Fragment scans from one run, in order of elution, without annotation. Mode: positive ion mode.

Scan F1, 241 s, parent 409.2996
strong (>30%): 407.2719 407.2307 407.1870 406.1996 392.1235 369.1842 350.2755 349.2579 347.1514 342.1389 337.0721 333.1610 331.1820 323.1612 303.1359 291.1402 289.1772 287.9871 285.1247 273.1412 266.1262 259.0823 253.1134 235.1663 223.0566 183.0316 181.1248 135.1123

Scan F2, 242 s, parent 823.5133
strong (>30%): 437.1913 409.2908
medium (5-30%): 439.1925 438.1948 410.2936 349.2669
weak (<5%): 818.9692 807.3852 739.3815 495.2929 464.1455 454.1617 453.1738 413.1909 411.3000 411.2325 411.1768 409.3748 408.2279 408.1837 407.2794 407.2014 373.0914 369.1345 350.3181 350.2650 324.1638 305.1714 301.1135 289.1400 274.1495 273.1416 244.1009 181.1194 130.0773 128.9606

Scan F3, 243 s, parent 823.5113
strong (>30%): 437.1909 409.2892
medium (5-30%): 439.1952 438.1945 411.2962 410.2923
weak (<5%): 803.4424 685.1417 599.3852 596.6109 577.2517 572.7321 571.2041 467.2149 466.1586 411.2214 410.3619 409.3546 408.2701 356.1084 349.2697 348.1533 329.1892 327.1557 306.2362 303.1476 285.1333 279.1524 278.1325 277.0879 274.1584 273.1394 267.1321 237.0716 222.1152 178.0946

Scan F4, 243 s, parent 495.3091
strong (>30%): 285.1354 267.1252 253.1096 235.0991
medium (5-30%): 481.3046 467.2932 464.2784 303.1465 286.1402 272.1234 271.1201 268.1293 265.1741 254.1132 251.1543 237.1149 236.1020 223.0966
weak (<5%): 463.2732 365.6935 341.1716 308.1540 307.1391 304.1461 289.1255 287.1381 273.1388 263.1573 259.1181 256.1317 255.1130 252.1645 241.1134 207.1058 189.0918 104.9974

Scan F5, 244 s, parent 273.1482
strong (>30%): 257.1829 255.0838 253.1107 244.2597 236.1013 235.2153 235.1097 231.0398 211.9851 203.0175 197.1338 193.0483 179.1588 179.0202 173.1321 161.0967 159.1147 139.1373

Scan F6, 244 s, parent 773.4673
strong (>30%): 437.1950 273.1414
medium (5-30%): 713.3614 549.3093 546.3198 524.2988 523.2991 513.1741 438.1922 430.2818 382.1651 375.1358 363.2427 357.1950 339.1510 321.1331 285.1469 274.1477 273.3253 267.1261 265.1337 189.1267
weak (<5%): 771.4383 771.1489 770.3588 753.3726 735.1936 543.2318 533.2704 440.2099 422.2688 397.1971 357.1573 311.1495 291.1521 221.1109

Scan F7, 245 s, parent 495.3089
strong (>30%): 303.1474 285.1361 267.1252 253.1098 235.0991
medium (5-30%): 467.2992 463.2691 304.1481 301.1046 289.1263 286.1382 274.1441 272.1196 271.1190 268.1304 255.1211 254.1148 251.1596 241.1053 237.1181 236.1055 223.1006 193.0891 169.0491 147.0458 105.0006
weak (<5%): 493.2942 492.2840 481.3084 308.1470 229.8224 224.0984 209.1134 189.0930 170.0339 92.0344

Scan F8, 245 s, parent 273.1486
strong (>30%): 271.1797 259.1370 257.2469 257.0490 253.2214 253.1011 225.1843 219.0708 211.1572 197.0445 187.1476 180.1673 180.0578 175.1429 175.1140 171.0319 164.9416 164.1170 159.1098 158.0571 156.0965 152.9420 147.1182 145.1069 135.0893 133.1003 131.0895 121.1011 119.0880 105.0658

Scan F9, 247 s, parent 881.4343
strong (>30%): 467.2145
medium (5-30%): 868.4399 860.2011 762.7433 656.4212 655.3864 655.3304 544.3240 469.2124 468.2163 465.2570 453.1826 438.2452 438.1977 437.1931 397.1927 366.1086 353.1253 274.1473 256.0953 235.1091 234.1103 223.1221 212.1232 184.1308
weak (<5%): 787.4338 697.5659 589.2109 567.8227 472.1945 470.2296 457.1359 447.2366 393.2596 370.1373 249.8909

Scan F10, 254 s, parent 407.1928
strong (>30%): 331.1875
medium (5-30%): 363.1216 348.1526 332.1896 273.1367 168.0775
weak (<5%): 405.2675 405.2094 384.0743 378.1953 369.1541 368.1605 368.1185 366.1392 365.1307 363.1481 362.2195 352.2023 349.2708 339.2319 331.3056 330.4005 329.1686 326.9690 281.0648 280.1613 235.0964 234.0904 228.0967 226.0064 186.9815 179.9830 146.1036 135.1124 112.0051 100.0732

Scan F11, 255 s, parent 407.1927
strong (>30%): 331.1874
medium (5-30%): 405.2628 405.2162 378.1681 365.8573 364.1386 350.0502 349.2763 348.1573 347.2555 347.1530 345.2851 332.1877 331.2499 318.1966 300.8444 291.1540 281.0408 267.0818 264.2013 241.0694 228.0425 201.0147 200.0874 168.9895 158.9591 145.0997
weak (<5%): 400.1518 349.1961 273.1360

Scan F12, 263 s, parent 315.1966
strong (>30%): 313.1339 299.1909 297.1809
medium (5-30%): 313.1714 304.0876 298.1845 292.8646 287.1265 286.1459 285.1407 283.0836 281.1247 273.0608 273.0279 271.9503 270.0859 268.1595 259.1144 255.0529 251.2330 246.1264 239.0740 235.1786 224.1161 219.0824 213.0818 179.9668 178.1319 171.9936 133.0680 130.9937 121.1032 113.0882 110.1026 101.0011 95.0875

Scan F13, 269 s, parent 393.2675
strong (>30%): 377.1740 353.2973 343.1335 319.1523 315.1938 291.0656 279.1660 199.1060 193.0777 115.0118
medium (5-30%): 391.2475 373.2608 371.1451 364.8377 359.1575 354.1808 347.1506 321.1430 307.1192 297.1824 294.1912 291.1505 285.1066 276.1215 253.0756 239.0925 238.0412 223.1405 200.0733 195.0935 193.0390 167.0339 165.0515 163.0732 137.9192 131.0849

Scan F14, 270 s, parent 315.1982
strong (>30%): 313.1378 297.1819
medium (5-30%): 313.2350 313.1802 299.1970 298.1935 291.9322 277.2041 273.2878 253.1073 249.1804 245.1065 238.1118 237.1423 235.1787 231.2063 224.9125 217.1189 215.1439 178.0894 142.0637 134.0410 107.0808 106.0842

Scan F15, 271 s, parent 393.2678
strong (>30%): 387.1147 316.1921 315.1892 313.1856 313.1361 293.1527 261.1078 247.1299
medium (5-30%): 391.2060 383.2008 377.2938 373.2300 366.1657 365.1571 346.8846 345.1483 331.2023 330.1472 329.0812 321.6819 317.1944 308.1760 303.1548 297.1867 297.1447 292.1669 291.1787 278.1758 255.0775 246.1109 217.0736 209.0857 197.1310 192.9947 192.0640 183.0586

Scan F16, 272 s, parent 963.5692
strong (>30%): 656.3544 655.3497 365.1605 353.1699 347.1534
medium (5-30%): 895.2422 754.8095 740.2963 661.3556 660.3421 659.3733 659.3324 657.3579 654.2305 651.3425 650.3483 628.1749 556.0555 490.2914 472.1682 424.0659 401.1689 388.1685 367.1623 366.1663 353.2204 348.2870 348.1614 333.1408 330.1433 329.1407 299.1652 285.1131 273.1396 192.0860 183.1204

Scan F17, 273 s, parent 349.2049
strong (>30%): 347.2177 347.1515 291.1937 273.1792 171.1019
medium (5-30%): 329.1443 309.2002 307.1287 300.3267 297.0978 296.0992 295.0999 287.1299 283.0835 269.0762 263.0742 261.0885 255.1742 255.0874 252.1171 247.0798 245.0663 227.0508 223.1310 209.0459 193.1236 189.1119 181.0530 153.0906 153.0252 137.0976 135.0753 133.0979 132.9986 125.0969 107.0622

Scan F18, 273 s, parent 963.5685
strong (>30%): 656.3539 655.3499 365.1623 353.1683 347.1514
medium (5-30%): 661.3693 659.3352 657.3560 370.1718 366.1697 348.1552 330.1395 329.1431
weak (<5%): 659.3712 655.4615 635.3121 534.2067 474.2797 409.0932 407.2917 397.1371 393.2912 387.1930 387.1617 383.1692 367.1718 361.0989 354.1717 348.2204 331.1460 311.9364 283.0804 278.1028 267.1208 190.0996 145.9713

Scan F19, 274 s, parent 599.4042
strong (>30%): 331.1857 289.1768
medium (5-30%): 332.1911 331.2310 292.1587 291.1904 291.1543 290.1809 273.1819
weak (<5%): 597.3527 564.3799 454.3146 449.2002 446.2690 371.1819 333.2008 321.1965 315.1950 309.2022 293.2055 292.1955 287.1670 279.1925 274.1891 260.1246 256.1084 237.1453 224.1311 223.1324 212.1590 189.1172 149.1335 125.0958 123.0825 121.0989 97.1108

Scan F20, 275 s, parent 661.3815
strong (>30%): 353.1680 350.2006 349.1968
medium (5-30%): 354.1729 351.2055
weak (<5%): 661.3828 643.3722 642.3586 641.3674 624.3478 623.3423 450.2002 394.2665 370.1677 364.2218 363.2247 363.1173 355.2119 354.6602 352.2224 347.6522 347.1551 343.1874 333.1980 333.1612 329.1459 323.1987 311.1388 291.1962 288.1931 265.0966 261.1131 255.0964 243.0934 233.1106 188.0742

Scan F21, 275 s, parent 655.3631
strong (>30%): 349.1975
medium (5-30%): 365.1615 350.1998 347.1521
weak (<5%): 652.8611 632.1771 620.3676 577.1514 529.6940 457.2633 366.1662 365.2006 353.1738 351.2004 350.1545 348.1528 347.2145 335.1601 333.1901 331.1859 329.1395 317.1441 306.1074 303.1511 295.1965 283.0567 278.0815 266.1132 260.0762 259.1559 258.0805 257.0966 251.0952 249.0765 231.1698 208.0708

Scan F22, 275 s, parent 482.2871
strong (>30%): 291.1949
medium (5-30%): 480.2860 443.1334 423.7176 399.1573 383.1689 365.1572 348.1630 347.1515 337.6826 330.1468 329.1432 327.0405 322.1566 312.8016 292.1966 279.0808 278.9131 278.0819 273.1827 265.0667 264.2043 251.1824 249.0765 223.1281 183.0370 178.1238 169.1187 169.1006 166.0296 129.0668 128.0581 121.0638 119.0856 93.8764 91.0497

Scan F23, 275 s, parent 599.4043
strong (>30%): 331.1858 289.1751
medium (5-30%): 411.2967 372.1770 333.1978 332.1908 292.1967 292.1591 291.1918 291.1571 290.1790 137.0569
weak (<5%): 597.4377 597.3891 551.7881 508.3294 455.1844 412.2874 372.2192 369.1536 353.1640 351.1829 307.1738 293.2188 277.1972 273.1876 263.1410 247.1234 246.1857 245.1406 223.1695 173.1361 171.1124 157.0975 143.0784 121.1010

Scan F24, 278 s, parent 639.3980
strong (>30%): 332.1930 331.1896
medium (5-30%): 621.3405 611.8416 594.1981 581.0366 578.2142 562.0801 559.2006 542.6588 378.1374 374.2231 370.8885 353.1705 349.1843 334.2035 333.2044 332.0939 331.3310 317.9839 315.1226 297.1106 295.1788 294.9224 292.1909 277.0982 259.1243 245.0787 223.0926 105.0700

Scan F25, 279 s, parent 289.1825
strong (>30%): 273.1837 245.1873 190.1186 134.9741 105.0718 95.0836
medium (5-30%): 287.3287 287.1161 283.9916 278.0461 277.8470 256.1464 254.2514 235.9023 223.1299 221.8186 211.1395 207.0929 197.1475 179.9667 179.0840 174.9004 173.0915 167.0646 162.1086 159.0568 157.0600 153.1264 147.0818 128.0648 125.0955 121.1053 121.0615 119.0828 105.8853 97.1009

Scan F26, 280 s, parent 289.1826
strong (>30%): 274.1875 273.1839 227.1776 220.0999 211.1455

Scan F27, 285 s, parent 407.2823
strong (>30%): 331.1880
medium (5-30%): 405.3459 391.0681 389.2684 370.3288 367.1337 362.1700 351.1831 339.1912 338.1475 333.2032 333.1665 332.1890 329.2220 311.1917 295.1581 293.2065 274.1110 242.0871 207.1217 205.1244 202.0432 193.0528 190.0036 189.0364 185.0108 171.0318 167.0391 165.0054 142.0756 135.1123 99.0564 95.0449
weak (<5%): 372.1734 347.1536 272.0390

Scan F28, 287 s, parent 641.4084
strong (>30%): 331.1873
medium (5-30%): 334.1981 333.2012 332.1897
weak (<5%): 639.3427 639.2908 593.0679 579.3196 570.2962 560.1559 483.2744 459.2062 445.2771 443.1545 417.2083 415.2146 385.2294 374.1225 353.1629 347.1414 344.1505 332.1499 331.6749 331.1459 316.2149 311.2583 304.8100 303.1790 291.1980 239.0586 221.0872 219.2297 218.9380 205.0816 199.0638 191.1328

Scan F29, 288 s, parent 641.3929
strong (>30%): 332.1902 331.1863
medium (5-30%): 616.4525 593.1885 577.3856 575.0684 567.0021 562.0367 539.2693 478.6778 459.0866 450.1959 432.2821 410.8217 393.2120 365.1703 355.1701 351.1978 349.1981 349.1493 348.2796 347.1496 334.2643 334.2352 334.2024 333.1927 331.2726 315.1892 315.1221 302.1954 301.1721 298.8658 297.1204 265.0623 223.1398 142.0873

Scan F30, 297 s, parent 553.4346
strong (>30%): 535.4081 518.3958 495.4883 434.3334 397.3085 355.2630 341.2488 339.3235 327.2266 317.2408 309.2077 301.2190 287.1975 277.2158 269.1959 241.1745 185.1312 173.1391 159.1139 157.1077 147.1182 145.0999 129.0729 119.0843
medium (5-30%): 447.3273 427.3351 391.2021 334.2246 319.2342 317.2086 209.0540 184.1110 183.1166 178.1718 171.1188 121.1033

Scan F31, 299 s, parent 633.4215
strong (>30%): 340.1945 339.1903
medium (5-30%): 630.3900 597.9059 569.3183 488.7466 355.1745 343.2064 341.1902 337.2441 336.2469 333.1828 315.1581 305.1302 293.2194 217.1573 206.0264 200.1467
weak (<5%): 630.2081 629.3989 589.3083 549.2253 536.2656 514.2439 505.8115 500.0759 462.3343 392.8655 365.1727 353.2641 353.1930 318.2031 317.2054 277.2143 269.1124 199.1091

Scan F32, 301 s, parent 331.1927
strong (>30%): 329.2580 316.3013 315.2989 313.3766 285.2363 263.0282 251.1990 95.1245
medium (5-30%): 302.2112 293.3416 292.2720 277.2104 270.1791 260.7633 254.2815 253.1730 251.1769 239.1676 232.2118 220.1118 217.1888 203.2381 199.1129 167.1057 154.0956 133.1574 129.0636 121.1115 105.1150

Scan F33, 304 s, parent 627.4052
strong (>30%): 609.6443 591.6281 351.3344 339.3358 336.3952 333.3167 331.3300 317.3449 315.2972
medium (5-30%): 611.6490 610.6469 592.6288 369.3518 352.3376 337.3960 334.3189 332.3319 318.3488 316.3009
weak (<5%): 624.6570 593.6290 374.3611 370.3605 355.3217 353.3412 351.2904 347.2792 340.3346 337.3106 335.3594 335.3202 332.2798 331.2727 319.3508 317.3034 299.3253

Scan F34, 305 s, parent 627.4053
strong (>30%): 610.6523 609.6422 351.3332 336.3952 333.3158 331.3301 317.3437 315.2978
medium (5-30%): 592.6290 591.6217 352.3360 337.3968 335.3229 334.3175 332.3326 318.3465 317.3022 316.3009
weak (<5%): 594.6445 593.6240 471.4464 394.3905 393.3144 359.3725 356.3371 355.3434 354.4120 352.3911 351.2128 339.3411 337.3139 331.8892 331.2782 241.2164 220.1622 133.1575

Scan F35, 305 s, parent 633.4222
strong (>30%): 339.3357
medium (5-30%): 340.3392 337.3979 336.3926 321.3140 317.3423
weak (<5%): 631.6646 612.6644 587.6101 569.5247 556.5630 341.3466 337.3155 333.3608 319.3042 318.3416 287.1924 270.2299 269.2280 241.2244 214.1834

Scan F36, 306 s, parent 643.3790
strong (>30%): 349.2946 331.2760
medium (5-30%): 607.6089 524.5149 425.4059 367.3271 353.3097 352.4370 352.3004 351.2954 350.3909 350.3008 349.3432 348.2329 347.3612 343.2505 335.2770 333.3142 333.2767 332.2802 329.2626 317.3358 315.3499 283.9867 283.1955 271.1553 263.1681 262.1542 254.2595 229.1461 223.1765 204.9077 204.1902 179.1293 171.0690 165.0918

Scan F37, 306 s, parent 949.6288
strong (>30%): 655.6714 339.3350
medium (5-30%): 802.2489 661.7589 659.6707 659.6328 657.6713 656.7596 656.6794 656.3008 653.6871 653.6470 652.7273 652.6686 651.6761 651.5461 650.6581 650.6248 635.6355 631.6517 619.4454 618.6182 555.5068 526.4818 520.9102 377.3132 358.2827 355.3369 341.3428 340.3386 335.2900 333.3143 315.2956 303.3026 293.3351 282.2449

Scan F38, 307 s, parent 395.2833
strong (>30%): 317.2763
medium (5-30%): 339.2608 318.2784 302.2573 299.2593 190.1626
weak (<5%): 393.3928 393.3309 393.2928 382.2826 381.3257 367.2586 360.2618 352.2725 351.2617 344.2396 333.2246 319.2958 315.2301 310.9989 300.2693 296.9857 295.2456 283.1180 242.1610 228.7836 214.1287 209.1566 182.1485 169.0906 121.0856

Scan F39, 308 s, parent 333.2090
strong (>30%): 331.1870
medium (5-30%): 316.1713 315.3838 315.2283 315.1689 294.9153 277.2206 266.7566 254.0834 253.0977 253.0665 245.0628 233.1289 232.0423 221.2264 221.1524 221.1198 213.1225 203.0742 193.0859 191.0833 191.0035 175.0690 171.1177 171.0292 161.0967 149.1286 149.0679 133.0336
weak (<5%): 229.0775 181.1222

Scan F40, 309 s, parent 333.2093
strong (>30%): 331.1869
medium (5-30%): 331.2583 329.1678 323.1400 317.2423 315.1895 315.1589 313.1363 297.6973 292.1975 277.2105 272.1506 269.1840 260.1760 259.2619 258.2821 252.1677 247.1142 241.1590 237.0657 186.8671 181.1088 170.0779 169.0490 138.8487
weak (<5%): 329.1254

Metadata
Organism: Cyanobacteria
MS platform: maXis
Preparation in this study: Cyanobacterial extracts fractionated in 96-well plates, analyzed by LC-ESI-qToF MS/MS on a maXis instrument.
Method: LC-ESI-qToF MS/MS, maXis
Project: Cyanobacteria
